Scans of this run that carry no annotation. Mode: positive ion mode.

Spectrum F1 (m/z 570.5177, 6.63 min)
132.9916 / 15; 161.0046 / 3; 176.9856 / 13; 183.0821 / 2; 220.9818 / 9; 227.0759 / 3; 264.9760 / 4; 271.0714 / 12; 272.0736 / 2; 282.9759 / 2; 308.9722 / 3; 315.0659 / 8; 326.9692 / 2; 352.9681 / 3; 370.9639 / 27; 371.9689 / 8; 465.0519 / 3; 480.4546 / 2; 553.0376 / 100; 554.0385 / 30; 555.0413 / 7

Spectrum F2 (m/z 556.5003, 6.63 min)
132.9911 / 23; 135.0036 / 4; 162.9576 / 4; 176.9853 / 18; 213.0718 / 4; 220.9825 / 8; 238.9769 / 3; 242.9766 / 3; 257.0641 / 12; 264.9754 / 8; 282.9741 / 4; 301.0581 / 12; 326.9642 / 4; 352.9647 / 5; 370.9637 / 21; 371.9649 / 6; 495.0351 / 4; 539.0328 / 100; 540.0347 / 27; 541.0348 / 6; 553.0355 / 7; 554.0427 / 6

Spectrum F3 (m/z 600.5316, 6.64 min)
117.0065 / 17; 132.9915 / 37; 144.9997 / 12; 176.9851 / 29; 177.9828 / 12; 183.0856 / 13; 222.9886 / 13; 257.0627 / 11; 264.9765 / 16; 265.9819 / 11; 271.0710 / 11; 302.0652 / 10; 308.9686 / 16; 364.8734 / 31; 414.9578 / 19; 415.9604 / 11; 502.4630 / 11; 583.0278 / 100; 584.0244 / 18; 597.0314 / 11; 598.0312 / 34; 598.9995 / 12

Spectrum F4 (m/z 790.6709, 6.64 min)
132.9909 / 15; 143.0105 / 12; 153.9708 / 12; 166.9009 / 11; 176.9860 / 38; 264.9745 / 21; 271.0704 / 15; 293.0014 / 13; 308.9703 / 15; 315.0577 / 11; 352.9677 / 12; 359.0546 / 15; 529.5438 / 11; 535.5433 / 12; 580.0283 / 12; 642.9575 / 12; 692.9778 / 55; 693.9820 / 35; 773.0129 / 100; 774.0195 / 69; 775.0212 / 15; 788.9592 / 16

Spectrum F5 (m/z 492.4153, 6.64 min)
101.9967 / 11; 123.9912 / 7; 132.9913 / 18; 145.9899 / 9; 176.9865 / 18; 232.8997 / 7; 301.0592 / 12; 317.9786 / 7; 326.9670 / 11; 383.9650 / 17; 392.4684 / 29; 392.9676 / 14; 394.9463 / 12; 471.9894 / 7; 483.5059 / 100; 484.0068 / 74; 484.5088 / 19; 485.9824 / 33; 486.4852 / 37; 486.9800 / 15; 488.9733 / 8; 489.0213 / 13

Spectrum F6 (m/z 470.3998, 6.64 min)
101.9977 / 5; 132.9899 / 15; 176.9863 / 12; 183.0803 / 5; 264.9736 / 6; 282.9703 / 6; 332.9460 / 10; 361.9663 / 11; 370.9767 / 6; 372.9461 / 17; 373.4497 / 11; 451.0421 / 60; 452.0435 / 20; 452.9955 / 9; 453.0444 / 8; 461.5081 / 100; 462.0090 / 50; 462.5128 / 16; 463.0103 / 6; 463.9841 / 39; 464.4857 / 19; 468.0572 / 74

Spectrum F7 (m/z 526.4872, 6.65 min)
117.0476 / 2; 133.0392 / 19; 177.0499 / 13; 183.1434 / 3; 221.0614 / 7; 227.1569 / 2; 239.0647 / 3; 265.0663 / 4; 271.1666 / 5; 283.0757 / 3; 309.0795 / 4; 315.1744 / 6; 327.0844 / 40; 328.0884 / 8; 421.2089 / 2; 465.2134 / 3; 509.2244 / 100; 510.2272 / 27; 511.2274 / 8

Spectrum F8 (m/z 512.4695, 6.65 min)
131.0233 / 6; 133.0394 / 31; 177.0482 / 15; 178.0515 / 4; 213.1454 / 6; 221.0597 / 15; 239.0627 / 7; 257.1555 / 14; 265.0698 / 6; 283.0736 / 4; 301.1663 / 13; 309.0743 / 4; 315.1783 / 4; 327.0862 / 17; 328.0866 / 7; 406.1021 / 9; 495.2133 / 100; 496.2161 / 33; 497.2195 / 10; 505.6844 / 8; 509.2223 / 5; 510.2274 / 6

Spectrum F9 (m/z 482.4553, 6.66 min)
133.0388 / 19; 177.0491 / 20; 178.0558 / 3; 199.0570 / 3; 221.0595 / 6; 222.0657 / 3; 227.1567 / 5; 239.0658 / 3; 265.0700 / 3; 271.1656 / 7; 273.1643 / 2; 283.0748 / 49; 284.0764 / 8; 315.1799 / 5; 384.1026 / 2; 421.1934 / 2; 450.1366 / 2; 465.2126 / 100; 466.2167 / 26; 467.2189 / 7

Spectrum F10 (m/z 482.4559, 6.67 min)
117.0917 / 2; 133.0858 / 26; 177.1114 / 19; 178.1172 / 2; 221.1383 / 6; 265.1678 / 2; 271.2635 / 4; 272.2640 / 2; 283.1748 / 53; 284.1802 / 6; 315.2897 / 9; 450.2781 / 2; 465.3788 / 100; 466.3823 / 29; 467.3846 / 5

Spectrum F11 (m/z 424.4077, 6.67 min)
127.1459 / 3; 133.0854 / 24; 151.0945 / 4; 177.1121 / 14; 178.1146 / 4; 195.1254 / 5; 213.2196 / 4; 221.1355 / 3; 239.1488 / 38; 240.1524 / 6; 241.1558 / 3; 257.2475 / 4; 301.2715 / 10; 318.1932 / 8; 318.6995 / 3; 363.3105 / 4; 407.3378 / 100; 408.3394 / 27; 409.3357 / 3; 418.3090 / 3; 421.3515 / 3; 422.3567 / 3

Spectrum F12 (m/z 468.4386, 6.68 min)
117.0898 / 8; 133.0848 / 34; 177.1126 / 24; 183.2130 / 8; 199.1266 / 6; 221.1409 / 23; 239.1474 / 6; 243.1546 / 6; 257.2466 / 14; 265.1672 / 6; 283.1739 / 39; 284.1755 / 8; 285.1856 / 6; 301.2704 / 11; 362.2200 / 13; 362.7154 / 6; 370.7356 / 8; 451.3624 / 100; 452.3679 / 16; 461.8345 / 7; 465.3788 / 8; 466.3894 / 9

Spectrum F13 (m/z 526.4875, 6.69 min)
127.1464 / 2; 133.0865 / 20; 134.0901 / 3; 177.1127 / 16; 183.2091 / 7; 221.1371 / 12; 222.1398 / 2; 227.2361 / 4; 239.1457 / 4; 265.1635 / 3; 271.2608 / 6; 283.1747 / 6; 309.1879 / 7; 315.2882 / 9; 327.2007 / 46; 328.2056 / 5; 421.3518 / 3; 428.2661 / 3; 465.3815 / 2; 509.4045 / 100; 510.4070 / 31; 511.4089 / 6

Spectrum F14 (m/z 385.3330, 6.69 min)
102.0661 / 24; 112.9922 / 24; 124.0815 / 26; 133.0842 / 100; 144.0747 / 27; 153.0208 / 23; 155.1483 / 24; 161.0658 / 26; 175.0698 / 26; 177.1125 / 62; 189.0413 / 45; 190.0509 / 31; 219.1336 / 30; 221.1426 / 43; 240.1997 / 26; 242.2502 / 27; 293.1370 / 25; 307.2640 / 24; 311.2782 / 25; 317.6884 / 27; 326.3478 / 29; 352.0762 / 27

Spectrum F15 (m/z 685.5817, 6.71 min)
117.0894 / 14; 127.1482 / 13; 131.0673 / 9; 133.0851 / 100; 134.0906 / 9; 161.1171 / 13; 177.1122 / 94; 183.2102 / 18; 221.1379 / 38; 227.2363 / 10; 265.1642 / 25; 271.2638 / 42; 272.2647 / 19; 309.1886 / 18; 315.2890 / 32; 353.2162 / 11; 397.2402 / 10; 415.2588 / 10; 441.2736 / 12; 459.2780 / 14; 503.3045 / 65; 504.3074 / 23

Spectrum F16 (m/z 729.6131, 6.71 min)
117.0908 / 19; 127.1485 / 24; 133.0859 / 79; 161.1155 / 15; 177.1102 / 100; 178.1132 / 24; 183.2101 / 45; 221.1352 / 72; 227.2370 / 22; 265.1666 / 43; 271.2627 / 25; 309.1910 / 61; 311.2044 / 15; 315.2849 / 24; 353.2144 / 39; 397.2413 / 27; 503.3065 / 16; 509.4126 / 16; 547.3348 / 41; 548.3330 / 22; 685.5015 / 25; 686.4770 / 16

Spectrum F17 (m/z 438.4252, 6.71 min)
113.1339 / 3; 127.1500 / 4; 133.0861 / 16; 134.0880 / 3; 141.1619 / 2; 151.0930 / 5; 155.0987 / 4; 177.1106 / 16; 178.1141 / 4; 183.2103 / 5; 195.1196 / 2; 221.1364 / 4; 239.1483 / 90; 240.1505 / 18; 271.2575 / 5; 315.2861 / 5; 340.2121 / 7; 378.3203 / 3; 407.2634 / 3; 421.3516 / 100; 422.3547 / 33; 423.3593 / 5

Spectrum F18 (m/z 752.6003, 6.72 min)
272.2628 / 44; 731.5391 / 58; 748.5616 / 92; 749.5722 / 100; 750.5700 / 53

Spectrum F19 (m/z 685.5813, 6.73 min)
127.1470 / 20; 133.0855 / 100; 161.1313 / 19; 177.1120 / 86; 183.2088 / 65; 221.1357 / 64; 223.1514 / 18; 227.2397 / 19; 265.1631 / 43; 271.2647 / 45; 309.1912 / 37; 315.2878 / 55; 316.2945 / 19; 353.2137 / 18; 354.2157 / 32; 357.2359 / 20; 385.3916 / 19; 397.2443 / 17; 459.2871 / 23; 503.3034 / 86; 504.3070 / 38; 682.4385 / 25

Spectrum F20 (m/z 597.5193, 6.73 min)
117.0903 / 14; 127.1468 / 12; 131.0708 / 18; 133.0859 / 96; 177.1105 / 91; 183.2116 / 22; 221.1404 / 36; 227.2397 / 15; 265.1633 / 19; 271.2643 / 43; 272.2700 / 18; 283.1774 / 19; 309.1919 / 28; 315.2875 / 52; 316.2884 / 13; 327.2008 / 22; 371.2291 / 18; 372.2245 / 13; 397.2458 / 17; 415.2540 / 100; 416.2556 / 24; 509.3990 / 12

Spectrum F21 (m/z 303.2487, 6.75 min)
89.0229 / 12; 94.0908 / 5; 134.9773 / 5; 135.0305 / 5; 138.9751 / 7; 141.1707 / 5; 141.9774 / 4; 145.0859 / 100; 146.0856 / 9; 155.0739 / 6; 160.1435 / 6; 191.0918 / 6; 199.1407 / 5; 201.1510 / 13; 246.0435 / 5; 247.2409 / 5; 261.1067 / 6; 261.1774 / 5; 265.2516 / 5; 284.2684 / 11; 301.1397 / 5; 301.2950 / 7

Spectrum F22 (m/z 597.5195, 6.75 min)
111.1191 / 9; 133.0851 / 100; 141.1618 / 9; 161.1139 / 9; 177.1112 / 91; 183.2119 / 27; 221.1375 / 51; 227.2371 / 12; 265.1621 / 23; 271.2625 / 31; 283.1737 / 12; 309.1933 / 22; 315.2906 / 45; 316.2918 / 15; 327.1986 / 13; 353.2149 / 8; 371.2233 / 19; 373.2294 / 8; 415.2563 / 98; 416.2574 / 27; 465.3745 / 9; 509.3962 / 12

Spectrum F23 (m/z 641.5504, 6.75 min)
111.1148 / 18; 133.0868 / 76; 177.1119 / 100; 183.2085 / 43; 221.1395 / 67; 265.1644 / 38; 271.2631 / 64; 309.1896 / 41; 315.2862 / 50; 316.2855 / 19; 325.1975 / 87; 326.1978 / 18; 337.1056 / 64; 353.2168 / 29; 355.2129 / 26; 360.3205 / 19; 371.2253 / 24; 459.2776 / 81; 460.2872 / 35; 597.4536 / 20; 623.4263 / 20; 624.4331 / 24

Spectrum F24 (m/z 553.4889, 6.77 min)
113.1325 / 9; 117.0893 / 9; 133.0861 / 63; 134.0918 / 10; 177.1119 / 61; 178.1138 / 10; 183.2105 / 27; 184.2167 / 5; 221.1398 / 24; 227.2372 / 8; 265.1631 / 19; 267.1728 / 5; 271.2624 / 17; 283.1751 / 11; 309.1909 / 10; 315.2910 / 24; 327.1996 / 12; 371.2276 / 100; 372.2296 / 13; 465.3750 / 5; 509.4019 / 7; 550.3569 / 5

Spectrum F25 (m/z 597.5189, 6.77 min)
117.0942 / 12; 133.0862 / 82; 134.0879 / 11; 177.1114 / 63; 183.2108 / 39; 195.1177 / 11; 219.1310 / 11; 221.1382 / 30; 265.1621 / 14; 266.1645 / 16; 281.2499 / 11; 299.2600 / 12; 309.1883 / 14; 315.2911 / 27; 316.2917 / 14; 327.1989 / 28; 415.2510 / 100; 416.2563 / 23; 417.2588 / 10; 553.4368 / 12; 554.4306 / 11; 595.4905 / 11

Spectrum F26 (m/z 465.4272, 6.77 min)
113.1324 / 5; 117.0910 / 5; 127.1473 / 6; 133.0856 / 52; 151.0961 / 5; 177.1118 / 50; 183.2092 / 12; 195.1238 / 10; 221.1379 / 7; 227.2332 / 7; 239.1478 / 18; 240.0365 / 4; 265.1590 / 5; 271.2633 / 10; 283.1751 / 100; 284.1783 / 15; 285.1829 / 7; 289.1642 / 4; 315.2889 / 7; 316.2893 / 4; 421.3516 / 4; 463.2926 / 4

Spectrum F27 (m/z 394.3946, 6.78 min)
107.0688 / 2; 133.0857 / 17; 134.0895 / 2; 151.0983 / 3; 177.1111 / 10; 195.1232 / 100; 196.1264 / 13; 377.3253 / 54; 378.3299 / 12; 379.3299 / 3

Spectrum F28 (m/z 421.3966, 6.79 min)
113.1332 / 4; 125.1281 / 4; 127.1449 / 5; 133.0855 / 41; 134.0917 / 4; 141.1664 / 4; 144.0747 / 3; 151.0950 / 5; 152.1017 / 3; 159.1185 / 3; 177.1127 / 15; 178.1173 / 4; 183.2118 / 7; 195.1215 / 7; 221.1367 / 5; 227.2384 / 4; 230.1568 / 3; 239.1489 / 100; 240.1513 / 13; 274.1822 / 3; 315.2853 / 6; 419.2096 / 3

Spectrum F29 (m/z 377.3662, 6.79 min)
89.0549 / 3; 107.0695 / 3; 111.1148 / 2; 111.9926 / 2; 113.1339 / 5; 121.1117 / 2; 127.1448 / 4; 133.0857 / 27; 134.0902 / 4; 135.1182 / 2; 151.0349 / 2; 151.0934 / 5; 177.1105 / 20; 183.2095 / 4; 184.2162 / 2; 195.1230 / 100; 196.1271 / 17; 213.1615 / 2; 227.2485 / 2; 229.1949 / 4; 337.1978 / 2

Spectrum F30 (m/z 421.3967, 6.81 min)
127.1450 / 4; 133.0853 / 42; 134.0919 / 3; 135.0443 / 3; 141.1628 / 4; 151.0955 / 12; 177.1114 / 15; 183.2103 / 8; 185.0782 / 4; 195.1231 / 4; 196.1276 / 3; 221.1383 / 6; 227.2373 / 4; 239.1493 / 100; 240.1530 / 15; 241.1507 / 3; 259.1475 / 4; 271.2654 / 4; 312.1346 / 4; 355.2582 / 3; 377.3226 / 5; 384.2605 / 3

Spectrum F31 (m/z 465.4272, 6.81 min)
95.0863 / 6; 113.1324 / 8; 127.1479 / 5; 133.0854 / 60; 134.0891 / 6; 141.1605 / 4; 177.1105 / 25; 178.1172 / 5; 183.2115 / 10; 195.1216 / 11; 221.1352 / 6; 227.2355 / 6; 239.1480 / 8; 271.2609 / 10; 283.1751 / 100; 284.1776 / 18; 285.1796 / 9; 315.2883 / 6; 421.3564 / 6; 422.3596 / 4; 427.3212 / 3; 445.3328 / 4

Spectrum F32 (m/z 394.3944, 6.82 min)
113.1321 / 3; 133.0854 / 18; 151.0975 / 4; 177.1118 / 8; 183.2108 / 3; 195.1229 / 100; 196.1254 / 8; 377.3258 / 57; 378.3282 / 16; 379.3315 / 6

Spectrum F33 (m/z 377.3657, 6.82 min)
107.0696 / 7; 108.0759 / 2; 113.1326 / 5; 125.0602 / 3; 127.1489 / 6; 133.0860 / 34; 135.0906 / 3; 141.1666 / 4; 151.0959 / 6; 177.1120 / 19; 178.1113 / 4; 183.2106 / 3; 194.0253 / 3; 195.1227 / 100; 196.1248 / 10; 197.1303 / 4; 209.1427 / 3; 216.0686 / 3; 271.2596 / 3; 287.2469 / 3; 337.1072 / 3; 338.0674 / 3

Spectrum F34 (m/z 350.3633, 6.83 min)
113.1319 / 5; 114.1449 / 2; 115.9534 / 2; 128.1486 / 2; 133.0861 / 13; 148.0758 / 2; 151.0966 / 100; 152.0997 / 10; 227.2366 / 2; 230.1532 / 2; 271.2566 / 3; 333.2998 / 37; 334.3014 / 7

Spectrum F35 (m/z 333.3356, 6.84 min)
89.0624 / 7; 105.0336 / 27; 106.0380 / 13; 109.0994 / 7; 111.1170 / 7; 114.1365 / 8; 121.9271 / 9; 127.1514 / 8; 133.0841 / 25; 149.0588 / 100; 150.0645 / 20; 151.0960 / 76; 152.0997 / 15; 173.1259 / 7; 207.1033 / 9; 230.1593 / 8; 239.9503 / 9; 292.2289 / 10; 294.1695 / 9; 294.2411 / 8; 297.7131 / 8; 325.6945 / 8

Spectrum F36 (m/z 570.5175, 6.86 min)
133.0866 / 15; 177.1130 / 14; 183.2113 / 6; 195.1235 / 2; 221.1385 / 8; 265.1657 / 5; 271.2629 / 5; 283.1755 / 3; 309.1937 / 3; 315.2880 / 7; 316.2905 / 2; 327.1983 / 5; 353.2164 / 3; 359.3152 / 2; 371.2281 / 58; 372.2309 / 12; 373.2327 / 2; 421.3506 / 2; 509.4017 / 2; 553.4318 / 100; 554.4354 / 29; 555.4363 / 6

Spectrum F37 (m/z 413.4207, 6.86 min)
103.0549 / 10; 105.0674 / 11; 119.0878 / 11; 123.1156 / 12; 131.0852 / 12; 145.1012 / 19; 147.1168 / 14; 149.1360 / 13; 175.1463 / 14; 187.1493 / 16; 199.1494 / 18; 213.1600 / 15; 233.2435 / 10; 245.1962 / 20; 255.2123 / 21; 283.2398 / 14; 368.2256 / 11; 372.2695 / 10; 395.3672 / 100; 396.3742 / 29; 411.2178 / 12; 411.3704 / 35

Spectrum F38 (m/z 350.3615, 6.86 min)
102.9984 / 5; 107.0720 / 8; 114.1387 / 5; 122.9987 / 5; 127.1488 / 6; 133.0872 / 13; 151.0962 / 100; 152.0957 / 5; 153.1267 / 5; 157.0862 / 5; 161.0937 / 4; 177.1678 / 4; 183.2110 / 6; 212.0427 / 4; 249.1882 / 5; 275.2008 / 5; 288.1611 / 5; 327.1892 / 4; 333.2394 / 4; 333.2977 / 35; 334.3003 / 17; 335.3351 / 5

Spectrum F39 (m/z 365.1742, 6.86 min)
110.9515 / 33; 114.1004 / 32; 145.1029 / 30; 147.0639 / 29; 158.9934 / 100; 166.0780 / 29; 171.1174 / 29; 176.9984 / 33; 243.0992 / 26; 261.1102 / 32; 285.2792 / 30; 325.1969 / 29; 325.7067 / 67; 326.1973 / 36; 334.2109 / 33; 334.3382 / 47; 335.2004 / 32; 336.7165 / 35; 343.2217 / 29; 345.2047 / 30; 352.6812 / 29; 362.7348 / 30

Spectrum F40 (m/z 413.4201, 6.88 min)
105.0713 / 48; 111.1191 / 14; 119.0841 / 37; 131.0869 / 20; 139.1517 / 14; 147.1139 / 18; 149.1326 / 21; 159.0986 / 13; 163.1468 / 17; 171.1136 / 23; 281.1599 / 16; 297.2604 / 14; 327.1746 / 19; 341.3198 / 14; 353.3199 / 14; 361.2234 / 14; 393.6681 / 15; 395.3640 / 100; 396.3674 / 35; 397.3655 / 25; 411.2324 / 70; 411.3569 / 18

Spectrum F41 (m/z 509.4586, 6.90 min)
89.0642 / 7; 111.0771 / 7; 113.1312 / 11; 133.0852 / 100; 177.1106 / 82; 178.1177 / 8; 183.2096 / 15; 221.1389 / 10; 227.2379 / 14; 239.1472 / 14; 240.1486 / 13; 262.0392 / 8; 271.2592 / 9; 283.1729 / 25; 297.1779 / 10; 315.2877 / 18; 316.3041 / 10; 327.2002 / 97; 328.2045 / 13; 367.1194 / 8; 377.3213 / 8; 507.3515 / 11

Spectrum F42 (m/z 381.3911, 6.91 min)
97.0999 / 42; 105.0668 / 54; 111.1136 / 38; 115.0551 / 69; 116.0669 / 42; 117.0694 / 100; 133.0997 / 86; 145.1009 / 91; 147.1135 / 63; 149.1354 / 42; 159.1149 / 92; 169.0944 / 43; 173.1363 / 52; 197.1221 / 42; 227.1814 / 71; 261.2642 / 63; 262.2581 / 60; 275.2750 / 38; 287.2737 / 45; 299.2759 / 43; 312.9747 / 43; 358.2099 / 42

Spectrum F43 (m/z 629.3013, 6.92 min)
105.0294 / 69; 106.0760 / 49; 132.9705 / 57; 135.0466 / 47; 153.0822 / 49; 172.0261 / 51; 181.1007 / 49; 191.1418 / 47; 213.1180 / 49; 215.1634 / 55; 239.1499 / 55; 272.0135 / 61; 287.0951 / 47; 293.1981 / 49; 337.1125 / 92; 338.1048 / 76; 407.2312 / 51; 409.2198 / 49; 441.3363 / 100; 479.2820 / 49; 626.3235 / 49; 627.3904 / 65

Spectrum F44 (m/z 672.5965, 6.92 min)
115.1119 / 90; 118.9659 / 23; 137.1312 / 24; 173.1310 / 25; 173.1534 / 70; 221.1336 / 23; 226.1109 / 22; 231.1946 / 73; 239.1499 / 22; 253.1457 / 27; 267.0973 / 23; 290.2368 / 30; 315.1206 / 30; 337.1001 / 33; 355.2806 / 40; 356.2690 / 27; 365.1400 / 24; 451.3084 / 32; 531.3580 / 23; 537.3423 / 24; 655.5052 / 100; 669.3413 / 32

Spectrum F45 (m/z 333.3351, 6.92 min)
101.0961 / 7; 105.0337 / 36; 106.0340 / 8; 127.1455 / 7; 133.0855 / 25; 134.0894 / 8; 149.0596 / 100; 149.0961 / 7; 150.0642 / 18; 151.0588 / 8; 151.0972 / 45; 152.0967 / 7; 183.2141 / 8; 206.0372 / 7; 209.1167 / 7; 217.1307 / 8; 230.1169 / 7; 241.2176 / 9; 242.1666 / 7; 266.1558 / 7; 290.6943 / 7; 291.2404 / 7

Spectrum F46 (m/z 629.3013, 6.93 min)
93.0657 / 45; 105.0327 / 80; 105.0709 / 46; 117.0716 / 54; 121.1031 / 46; 140.0131 / 41; 147.0999 / 50; 149.0573 / 41; 163.1543 / 41; 178.1137 / 41; 193.1179 / 43; 251.0905 / 43; 281.1131 / 43; 363.1871 / 46; 421.3565 / 52; 428.3628 / 57; 443.3396 / 46; 445.2843 / 43; 453.3341 / 70; 501.3163 / 43; 626.4791 / 46; 627.4013 / 100

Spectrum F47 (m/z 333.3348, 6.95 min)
105.0323 / 24; 106.0348 / 5; 107.0706 / 5; 121.1008 / 6; 127.1478 / 5; 130.0769 / 5; 133.0854 / 15; 134.0849 / 5; 149.0598 / 100; 150.0613 / 21; 151.0963 / 54; 153.9865 / 6; 179.0011 / 5; 187.1685 / 5; 193.1225 / 5; 242.1203 / 6; 255.2254 / 5; 268.0829 / 5; 275.2401 / 5; 286.1259 / 5; 295.0602 / 7; 331.1715 / 5

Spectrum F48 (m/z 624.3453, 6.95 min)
105.0332 / 32; 106.0356 / 8; 129.0697 / 5; 137.1272 / 4; 141.1093 / 4; 163.0750 / 100; 164.0800 / 15; 221.1165 / 12; 312.2596 / 4; 337.1040 / 6; 338.1016 / 4; 369.1346 / 15; 370.1357 / 5; 409.3410 / 4; 427.1801 / 11; 427.3604 / 7; 428.1842 / 5; 435.3225 / 4; 445.3657 / 9; 446.3706 / 4; 620.4457 / 6; 621.4429 / 10

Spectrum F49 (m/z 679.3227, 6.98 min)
95.0790 / 4; 143.1074 / 4; 147.0807 / 4; 153.1241 / 4; 155.1062 / 4; 183.1024 / 4; 191.0374 / 4; 334.1852 / 4; 337.1051 / 59; 338.1067 / 12; 339.1124 / 6; 352.3039 / 4; 365.1363 / 100; 366.1390 / 21; 367.1404 / 5; 377.1920 / 5; 421.3634 / 4; 448.2430 / 4; 646.4695 / 4; 661.4404 / 4; 677.3855 / 5; 677.4726 / 15

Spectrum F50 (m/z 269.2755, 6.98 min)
101.0542 / 9; 103.0753 / 9; 109.1010 / 16; 111.0820 / 5; 112.1189 / 4; 123.1177 / 13; 125.0941 / 5; 135.1150 / 5; 137.1366 / 5; 152.1611 / 5; 167.1494 / 5; 193.1919 / 6; 194.1306 / 5; 209.1865 / 5; 209.2221 / 6; 211.2074 / 21; 212.2084 / 6; 229.2156 / 100; 230.2177 / 19; 247.2259 / 36; 267.1137 / 5; 267.1573 / 16

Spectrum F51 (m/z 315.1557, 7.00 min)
83.9551 / 5; 105.0343 / 16; 106.0357 / 9; 107.0839 / 5; 109.1035 / 4; 123.1199 / 7; 131.0492 / 5; 132.9819 / 4; 140.1119 / 4; 146.9721 / 5; 149.0603 / 100; 149.0985 / 4; 149.1360 / 5; 150.0627 / 16; 171.9870 / 5; 210.1935 / 4; 219.2059 / 8; 221.1869 / 4; 229.1106 / 5; 263.2141 / 4; 295.2787 / 4; 304.1941 / 5

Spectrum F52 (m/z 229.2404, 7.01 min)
95.0850 / 23; 97.0660 / 22; 97.1008 / 25; 103.0745 / 100; 107.0849 / 21; 109.1022 / 23; 111.0793 / 23; 111.1162 / 35; 117.0909 / 54; 118.0948 / 21; 125.0944 / 31; 131.1058 / 29; 139.1125 / 21; 145.1179 / 22; 149.0606 / 37; 149.1318 / 48; 153.1228 / 18; 173.1536 / 25; 187.1689 / 20; 191.1794 / 54; 192.1842 / 17; 209.1879 / 29

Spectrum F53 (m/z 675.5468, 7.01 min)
133.0828 / 8; 166.0853 / 4; 243.1040 / 7; 321.2600 / 4; 337.1050 / 65; 343.1570 / 6; 364.2564 / 4; 365.1357 / 100; 365.2703 / 4; 366.1395 / 13; 399.2619 / 5; 429.7264 / 4; 468.3087 / 4; 495.3241 / 4; 524.3779 / 4; 607.8536 / 4; 639.4251 / 5; 672.3029 / 5; 673.2466 / 4; 673.3997 / 4; 673.4529 / 5; 673.5166 / 8

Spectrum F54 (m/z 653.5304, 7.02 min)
124.0815 / 5; 133.0850 / 5; 293.2118 / 3; 327.2499 / 3; 337.1042 / 100; 338.1064 / 23; 339.1140 / 5; 365.1383 / 6; 366.1436 / 4; 374.7669 / 3; 483.3701 / 4; 570.4575 / 4; 571.4592 / 3; 575.4133 / 7; 576.4407 / 3; 621.4513 / 3; 622.9393 / 4; 639.4800 / 3; 644.9551 / 5; 645.4481 / 4; 645.9479 / 3; 651.4296 / 3

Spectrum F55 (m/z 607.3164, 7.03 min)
105.0344 / 23; 106.0364 / 4; 163.0745 / 100; 164.0773 / 11; 175.1461 / 4; 177.1067 / 6; 221.1165 / 14; 232.1150 / 4; 247.1707 / 4; 427.1765 / 5; 445.3663 / 8; 446.3672 / 5; 447.3803 / 5; 502.8079 / 4; 509.4015 / 6; 510.4180 / 4; 526.4322 / 19; 527.4335 / 4; 531.3843 / 15; 601.9291 / 7; 605.3752 / 6; 605.4163 / 4

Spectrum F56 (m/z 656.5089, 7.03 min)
102.0681 / 8; 124.0815 / 8; 133.0851 / 17; 156.1082 / 9; 165.0876 / 8; 337.0998 / 14; 339.1088 / 10; 365.1417 / 20; 366.1471 / 9; 483.3640 / 9; 575.4130 / 40; 576.4176 / 12; 623.4494 / 10; 638.4579 / 8; 645.9587 / 11; 647.4238 / 10; 647.6680 / 9; 653.4062 / 10; 653.4602 / 100; 653.9677 / 51; 654.4609 / 26; 654.9625 / 22

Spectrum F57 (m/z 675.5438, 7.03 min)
108.0903 / 5; 133.0838 / 6; 145.0884 / 5; 159.0534 / 5; 161.1288 / 5; 163.0727 / 5; 164.0761 / 5; 177.1140 / 5; 309.2224 / 6; 333.1635 / 5; 337.1029 / 75; 365.1356 / 100; 366.1395 / 16; 369.2025 / 5; 516.3363 / 6; 575.4082 / 15; 576.4095 / 9; 639.4316 / 8; 649.3743 / 5; 655.4433 / 7; 672.5270 / 9; 673.4086 / 5

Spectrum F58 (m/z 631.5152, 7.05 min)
133.0823 / 3; 177.1131 / 5; 189.0154 / 2; 243.0968 / 3; 261.1092 / 29; 262.1100 / 4; 287.0844 / 4; 337.1014 / 6; 385.1656 / 4; 409.1249 / 23; 410.1319 / 8; 411.1229 / 3; 507.1987 / 14; 508.2033 / 9; 509.2097 / 3; 553.4256 / 4; 554.4330 / 2; 571.9714 / 2; 593.1730 / 2; 622.9368 / 3; 623.4410 / 2; 629.2360 / 100

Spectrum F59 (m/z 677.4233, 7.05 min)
113.0577 / 7; 142.9371 / 6; 159.1210 / 7; 173.1362 / 6; 239.0853 / 10; 265.1025 / 10; 282.2342 / 7; 337.1052 / 56; 338.1089 / 16; 339.1136 / 12; 365.1346 / 100; 366.1366 / 21; 367.1415 / 7; 415.7617 / 6; 451.3312 / 10; 471.3233 / 6; 510.2054 / 6; 530.3156 / 7; 557.4021 / 26; 574.3944 / 6; 674.4712 / 6; 675.4601 / 20

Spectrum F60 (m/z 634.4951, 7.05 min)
144.0746 / 14; 177.1082 / 17; 262.1095 / 18; 311.2605 / 24; 334.1014 / 12; 337.1006 / 36; 367.2299 / 12; 371.7743 / 12; 395.2354 / 14; 410.1293 / 21; 411.1264 / 18; 509.2042 / 16; 553.4295 / 22; 554.4341 / 12; 615.4657 / 12; 622.9456 / 12; 631.2535 / 51; 631.4429 / 82; 631.9486 / 100; 632.4598 / 30; 632.8691 / 21; 632.9512 / 23

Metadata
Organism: Homo sapiens
MS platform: maXis
This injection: material: skin swab
Data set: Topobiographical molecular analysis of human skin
